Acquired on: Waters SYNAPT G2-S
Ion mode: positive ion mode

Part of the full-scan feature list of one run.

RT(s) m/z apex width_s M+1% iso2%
324 383.132 8.6e2 24 - -
324 167.917 6.8e2 89 - -
324 220.113 3.8e2 76 - -
324 213.922 3.3e2 84 - -
324 111.969 2.6e2 44 - -
327 429.171 1.1e3 24 - -
327 151.923 1.1e3 84 - -
327 149.060 6.9e2 21 - -
327 191.071 5.7e2 31 - -
327 179.917 4.5e2 28 - -
327 184.886 3.8e2 67 - -
327 286.921 2.6e2 60 - -
327 309.939 2.6e2 63 - -
332 223.095 1.4e3 72 - -
332 239.061 4.2e2 36 - -
332 108.962 2.1e2 36 - -
332 133.912 1.6e2 36 - -
335 133.065 1.4e3 16 - -
335 331.209 9.7e2 20 - -
335 305.097 3.3e2 31 - -
335 279.160 2.7e2 31 - -
340 137.096 9.0e2 65 - -
340 265.142 5.4e2 28 - -
340 137.060 4.7e2 44 - -
340 207.110 3.4e2 28 - -
340 261.130 3.0e2 59 - -
344 245.078 8.5e2 28 - -
344 225.147 6.5e2 45 - -
344 360.182 3.8e2 28 - -
347 305.185 1.0e3 23 - -
347 166.086 6.3e2 20 - -
347 317.119 4.8e2 40 - -
352 232.987 6.9e2 20 - -
352 515.257 6.3e2 28 - -
352 138.990 3.2e2 71 - -
355 239.090 1.1e3 17 - -
355 125.987 1.0e3 299 - -
355 467.187 9.4e2 53 - -
360 141.070 1.4e3 49 - -
360 157.102 1.3e3 52 - -
360 183.117 1.1e3 70 - -
364 205.122 1.2e3 28 - -
364 281.137 9.8e2 37 - -
364 309.132 7.7e2 45 - -
364 273.167 6.0e2 40 - -
364 380.184 4.6e2 28 - -
368 401.179 1.0e3 20 - -
368 239.164 8.5e2 86 - -
368 245.117 8.3e2 17 - -
368 469.169 7.5e2 28 - -
368 249.149 6.9e2 40 - -
368 236.168 6.6e2 64 - -
372 128.062 1.4e3 77 - -
372 107.086 1.4e3 62 - -
372 217.123 1.1e3 40 - -
372 203.143 1.1e3 82 - -
372 499.215 7.7e2 28 - -
372 177.092 7.1e2 32 - -
375 129.069 1.3e3 90 - -
380 205.159 1.5e3 57 - -
380 187.148 1.4e3 29 - -
380 335.184 1.1e3 50 - -
380 185.116 1.1e3 45 - -
380 209.116 9.2e2 40 - -
380 231.138 9.0e2 69 - -
380 215.143 5.2e2 41 - -
384 395.240 1.5e3 36 - -
384 273.221 1.4e3 32 - -
384 171.118 1.1e3 57 - -
384 281.173 9.5e2 54 - -
384 291.158 8.6e2 37 - -
384 165.070 8.0e2 74 - -
384 179.107 6.3e2 61 - -
389 118.066 1.2e3 81 - -
389 427.193 9.8e2 49 - -
389 175.112 9.2e2 86 - -
389 412.166 7.2e2 74 - -
389 189.128 6.9e2 74 - -
392 130.051 1.3e3 45 - -
392 279.158 1.2e3 66 - -
392 533.232 1.2e3 34 - -
392 247.169 1.0e3 64 - -
392 381.189 9.6e2 44 - -
392 414.269 7.3e2 94 - -
392 173.097 7.0e2 42 - -
392 351.216 6.8e2 37 - -
397 362.174 1.3e3 32 - -
397 219.138 1.2e3 77 - -
397 177.128 1.0e3 69 - -
397 197.081 1.0e3 25 - -
397 249.147 9.8e2 37 - -
397 319.152 9.4e2 45 - -
401 437.178 1.4e3 45 - -
401 217.159 1.3e3 69 - -
401 163.112 1.0e3 49 - -
401 277.178 9.9e2 32 - -
401 339.178 9.1e2 25 - -
401 315.195 5.9e2 49 - -
404 138.055 1.3e3 29 - -
404 263.163 1.2e3 66 - -
409 189.164 1.4e3 36 - -
409 151.076 1.4e3 29 - -
409 481.205 1.2e3 62 - -
409 307.189 7.9e2 44 - -
413 193.122 1.1e3 29 - -
413 175.149 9.6e2 86 - -
413 353.194 7.3e2 37 - -
413 275.201 6.3e2 52 - -
413 181.072 5.3e2 53 - -
417 393.223 1.4e3 61 - -
417 301.251 1.4e3 32 - -
417 309.168 1.3e3 69 - -
417 207.175 1.2e3 25 - -
417 361.199 1.2e3 37 - -
417 347.183 1.2e3 36 - -
417 463.193 1.0e3 37 - -
417 137.133 8.7e2 17 - -
417 391.209 8.4e2 37 - -
417 509.269 5.8e2 24 - -
417 307.153 5.2e2 33 - -
421 179.143 1.3e3 29 - -
421 149.133 1.2e3 82 - -
421 455.225 1.2e3 20 - -
421 207.137 6.5e2 33 - -
421 415.233 6.4e2 33 - -
426 261.147 1.2e3 24 - -
426 185.133 1.2e3 33 - -
426 232.996 1.2e3 66 - -
426 223.133 1.0e3 29 - -
426 523.249 7.4e2 15 - -
426 239.089 3.3e2 37 - -
429 537.264 9.4e2 37 - -
429 377.229 9.4e2 45 - -
433 163.149 1.5e3 15 - -
433 259.095 1.0e3 15 - -
433 227.126 8.8e2 32 - -
433 321.241 5.9e2 28 - -
433 243.210 4.8e2 33 - -
433 171.100 3.7e2 48 - -
438 261.184 1.0e3 50 - -
438 227.180 1.0e3 37 - -
438 455.263 7.5e2 17 - -
438 303.159 4.1e2 21 - -
438 153.067 3.3e2 25 - -
438 485.212 2.8e2 33 - -
441 491.261 1.3e3 20 - -
441 519.257 6.3e2 40 - -
441 142.967 2.5e2 53 - -
446 495.257 8.6e2 16 - -
446 383.168 5.2e2 28 - -
449 249.185 1.0e3 69 - -
449 339.158 4.6e2 25 - -
449 179.068 4.1e2 20 - -
449 361.147 3.7e2 33 - -
454 195.088 3.5e2 41 - -
454 156.890 2.1e2 24 - -
457 405.225 8.8e2 20 - -
457 441.186 7.6e2 20 - -
457 149.024 6.9e2 28 - -
457 231.138 6.0e2 20 - -
457 464.279 4.4e2 28 - -
457 523.283 2.4e2 15 - -
457 435.177 2.3e2 36 - -
461 371.162 9.2e2 28 - -
461 102.955 6.1e2 73 - -
461 323.182 5.7e2 12 - -
461 433.181 5.1e2 12 - -
461 387.137 3.8e2 31 - -
461 142.984 2.8e2 23 - -
461 515.260 2.3e2 28 - -
461 221.161 1.8e2 43 - -
466 209.118 1.2e3 28 - -
466 144.993 3.8e2 36 - -
469 505.274 7.6e2 24 - -
469 345.204 3.5e2 24 - -
469 141.935 2.2e2 36 - -
469 133.931 1.9e2 49 - -
474 143.959 8.7e2 112 - -
474 293.173 3.8e2 44 - -
474 531.257 3.6e2 21 - -
474 130.088 2.4e2 31 - -
474 271.150 1.9e2 28 - -
477 259.166 1.2e3 20 - -
477 101.965 5.1e2 96 - -
477 119.958 3.7e2 48 - -
477 333.204 2.8e2 28 - -
477 140.963 2.2e2 28 - -
477 108.068 2.2e2 24 - -
477 109.970 2.0e2 76 - -
482 280.097 1.9e2 67 - -
485 138.980 3.6e2 31 - -
485 116.963 2.7e2 72 - -
489 237.145 1.4e3 12 - -
489 307.187 1.1e3 15 - -
489 140.993 6.6e2 80 - -
489 105.034 5.8e2 15 - -
489 137.965 4.0e2 92 - -
489 145.955 3.8e2 112 - -
489 351.215 3.7e2 20 - -
489 142.989 3.4e2 56 - -
489 493.219 3.2e2 20 - -
489 132.056 2.9e2 128 - -
493 117.960 1.3e3 120 - -
493 112.967 3.6e2 112 - -
493 226.157 2.3e2 35 - -
497 332.096 2.3e2 56 - -
497 162.965 1.6e2 20 - -
502 215.889 7.8e2 92 - -
502 305.156 2.1e2 36 - -
502 291.193 1.9e2 56 - -
505 301.142 9.4e2 28 - -
505 436.346 8.2e2 24 - -
505 217.885 4.1e2 60 - -
505 104.954 2.2e2 95 - -
505 158.963 2.0e2 15 - -
505 790.966 1.7e2 16 - -
505 141.959 1.6e2 31 - -
510 100.511 8.6e2 76 - -
510 293.209 7.0e2 97 - -
510 184.890 5.5e2 36 - -
510 304.299 5.2e2 20 - -
510 116.972 4.6e2 112 - -
513 269.208 1.2e3 23 - -
513 133.064 1.2e3 132 - -
513 140.962 3.6e2 60 - -
513 167.987 3.5e2 53 - -
513 121.040 2.3e2 48 - -
513 227.125 1.9e2 76 - -
513 110.072 1.6e2 28 - -
513 250.863 1.4e2 28 - -
517 126.960 1.2e3 95 - -
517 263.199 1.1e3 28 - -
517 243.884 9.2e2 119 - -
517 249.183 7.9e2 56 - -
517 235.169 5.9e2 20 - -
517 245.880 4.5e2 61 - -
517 133.975 4.2e2 53 - -
517 107.061 1.7e2 44 - -
521 165.991 9.2e2 100 - -
521 125.973 2.6e2 100 - -
525 335.219 1.3e3 16 - -
525 105.034 1.1e3 21 - -
525 163.076 9.9e2 13 - -
525 138.981 3.9e2 48 - -
529 385.178 1.4e3 45 31 -
533 277.214 1.2e3 20 - -
533 683.406 9.3e2 13 - -
533 401.149 7.1e2 23 - -
533 815.489 2.8e2 28 - -
533 479.187 2.4e2 23 - -
538 508.384 6.6e2 20 - -
538 125.969 3.3e2 48 - -
538 157.084 3.2e2 121 - -
541 548.852 7.9e2 25 - -
545 226.159 1.0e3 25 - -
545 722.507 9.7e2 25 - -
545 475.304 4.2e2 23 - -
545 174.090 3.9e2 56 - -
545 136.049 3.5e2 16 - -
545 621.271 2.9e2 32 - -
545 585.365 2.4e2 25 - -
549 291.229 9.7e2 40 - -
549 707.489 6.0e2 21 - -
549 118.066 5.8e2 73 - -
549 156.042 5.4e2 112 - -
549 138.103 3.6e2 48 - -
549 409.265 3.6e2 20 - -
553 482.312 1.2e3 17 - -
553 265.252 8.0e2 13 - -
553 321.240 7.7e2 37 - -
553 795.540 3.3e2 37 - -
558 311.220 5.3e2 28 - -
561 575.413 1.3e3 20 - -
561 531.386 1.1e3 20 - -
561 467.306 9.4e2 15 - -
561 399.214 5.8e2 20 - -
561 158.964 3.9e2 32 - -
561 475.294 3.7e2 20 - -
566 305.244 9.0e2 37 - -
566 284.814 8.6e2 37 - -
566 622.469 6.6e2 17 - -
566 343.222 6.2e2 20 - -
566 177.114 5.9e2 140 - -
566 623.375 5.4e2 25 - -
566 263.238 5.0e2 28 - -
566 487.323 4.3e2 33 - -
569 187.126 1.2e3 132 - -
569 449.197 1.0e3 17 - -
569 261.110 1.0e3 140 - -
569 300.789 7.9e2 52 - -
569 236.167 7.1e2 45 - -
569 252.877 6.2e2 52 - -
569 664.516 5.1e2 15 - -
569 313.236 3.6e2 32 - -
569 378.737 3.4e2 43 - -
569 137.072 3.3e2 184 - -
569 462.690 3.2e2 53 - -
569 152.022 3.1e2 69 - -
569 241.175 3.0e2 76 - -
569 402.358 3.0e2 37 - -
569 342.774 2.9e2 33 - -
569 391.280 2.8e2 32 - -
569 218.836 2.7e2 28 - -
573 199.181 1.0e3 264 - -
573 405.174 8.4e2 37 - -
573 445.167 6.4e2 40 - -
573 239.089 5.9e2 104 - -
573 362.763 5.2e2 57 - -
573 162.113 4.7e2 60 - -
573 104.072 4.2e2 48 - -
573 358.750 3.8e2 25 - -
573 329.209 3.4e2 48 - -
573 114.092 3.1e2 156 - -
573 509.198 2.9e2 28 - -
578 457.349 1.4e3 20 - -
578 216.837 1.4e3 73 - -
578 329.230 6.1e2 40 - -
578 352.807 5.5e2 56 - -
578 232.811 5.4e2 76 - -
578 467.294 5.3e2 25 - -
578 333.152 4.9e2 64 - -
578 399.250 4.2e2 40 - -
578 178.123 4.0e2 104 - -
578 593.222 3.7e2 60 - -
578 413.289 3.3e2 32 - -
578 302.080 3.3e2 52 - -
578 206.877 3.1e2 20 - -
578 195.124 3.0e2 69 - -
581 383.277 1.1e3 40 - -
581 284.817 1.0e3 28 - -
581 114.067 9.6e2 80 - -
581 591.386 7.2e2 28 - -
581 350.254 5.6e2 17 - -
581 136.022 5.0e2 33 - -
581 503.332 4.6e2 40 - -
581 318.124 4.2e2 40 - -
581 712.230 4.1e2 32 - -
581 347.131 3.5e2 132 - -
581 136.049 3.2e2 45 - -
581 121.040 3.1e2 73 - -
581 415.277 2.4e2 40 - -
581 100.076 2.4e2 32 - -
586 684.202 1.3e3 25 - -
586 686.199 9.4e2 32 53 -
586 268.850 9.4e2 73 - -
586 289.126 5.5e2 40 - -
586 398.240 5.2e2 53 - -
586 207.111 5.0e2 168 - -
586 368.776 4.9e2 56 - -
586 384.749 4.8e2 40 - -
586 713.235 4.7e2 28 - -
586 139.087 4.3e2 123 - -
586 533.220 4.2e2 81 - -
586 151.098 4.1e2 80 - -
586 241.180 3.7e2 41 - -
586 465.175 3.2e2 25 - -
586 430.388 2.9e2 40 - -
586 709.327 2.8e2 41 - -
586 377.177 2.5e2 53 - -
589 685.202 1.1e3 32 - -
589 245.100 8.2e2 128 - -
589 331.209 6.9e2 115 - -
589 316.761 6.4e2 48 - -
589 577.247 5.3e2 28 - -
589 152.083 3.1e2 124 - -
589 472.810 2.7e2 72 - -
589 153.103 2.7e2 48 - -
589 199.094 2.7e2 48 - -
589 250.868 2.5e2 20 - -
594 171.100 1.4e3 235 - -
594 405.172 9.1e2 117 - -
594 261.131 8.0e2 61 - -
594 250.178 7.1e2 23 - -
594 343.075 6.5e2 20 - -
594 382.316 6.4e2 104 - -
594 132.077 5.2e2 48 - -
594 180.113 4.2e2 73 - -
594 216.923 4.1e2 76 - -
594 133.077 3.4e2 159 - -
594 375.079 3.3e2 36 - -
594 190.098 3.0e2 99 - -
594 572.744 2.6e2 72 - -
598 327.100 1.0e3 28 - -
598 201.073 8.8e2 207 - -
598 220.112 8.2e2 56 - -
598 233.078 6.9e2 117 - -
598 301.162 5.6e2 125 - -
598 336.838 5.1e2 84 - -
598 285.203 4.3e2 84 - -
598 174.083 3.9e2 148 - -
598 284.824 3.8e2 76 - -
598 256.262 3.6e2 48 - -
598 127.087 3.4e2 44 - -
598 488.782 3.3e2 32 - -
598 436.766 2.8e2 44 - -
598 379.119 2.5e2 15 - -
598 357.114 2.5e2 28 - -
598 373.221 2.4e2 44 - -
601 166.085 8.6e2 73 - -
601 271.188 6.0e2 148 - -
